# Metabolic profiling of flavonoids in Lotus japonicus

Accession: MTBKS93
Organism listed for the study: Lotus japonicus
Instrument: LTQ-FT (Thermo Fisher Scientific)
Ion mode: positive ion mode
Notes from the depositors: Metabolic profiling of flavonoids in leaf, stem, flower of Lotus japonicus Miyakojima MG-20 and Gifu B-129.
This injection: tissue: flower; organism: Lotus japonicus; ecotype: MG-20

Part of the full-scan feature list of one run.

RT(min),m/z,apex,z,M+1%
36.77,1423.362,2.2e4,2,118
36.77,280.921,1.1e4,-,-
36.81,1134.280,3.2e4,1,57
36.81,1123.608,2.8e4,-,-
36.81,374.565,2.7e4,-,-
36.81,374.563,2.5e4,-,-
36.81,579.132,1.8e4,-,-
36.81,320.586,1.4e4,-,-
36.81,1126.645,1.1e4,2,70
36.81,1119.683,1.1e4,-,-
36.81,579.213,7.9e3,-,-
36.81,1102.632,6.2e3,-,-
36.85,1073.278,3.2e4,1,53
36.85,374.558,2.5e4,-,-
36.85,562.849,1.9e4,-,-
36.85,1382.338,1.6e4,-,-
36.85,1121.732,1.1e4,-,-
36.85,496.102,8.4e3,-,-
36.89,497.121,4.2e4,-,-
36.89,1092.251,3.5e4,2,100
36.89,1103.387,3.4e4,1,52
36.89,235.180,3.2e4,-,-
36.89,1127.197,2.7e4,1,72
36.89,248.059,2.7e4,-,-
36.89,1339.805,2.1e4,-,-
36.89,1050.223,2.0e4,2,100
36.89,547.630,1.6e4,-,-
36.89,505.595,8.6e3,-,-
36.89,367.234,8.1e3,-,-
36.93,761.140,3.0e4,2,91
36.93,949.261,2.5e4,-,-
36.93,505.602,2.1e4,-,-
36.93,556.116,1.9e4,-,-
36.93,514.087,1.7e4,-,-
36.93,374.897,1.5e4,3,39
36.93,559.864,7.4e3,-,-
36.96,374.891,1.7e4,-,-
36.96,272.191,1.1e4,-,-
36.96,570.827,1.1e4,-,-
36.96,1123.548,6.4e3,-,-
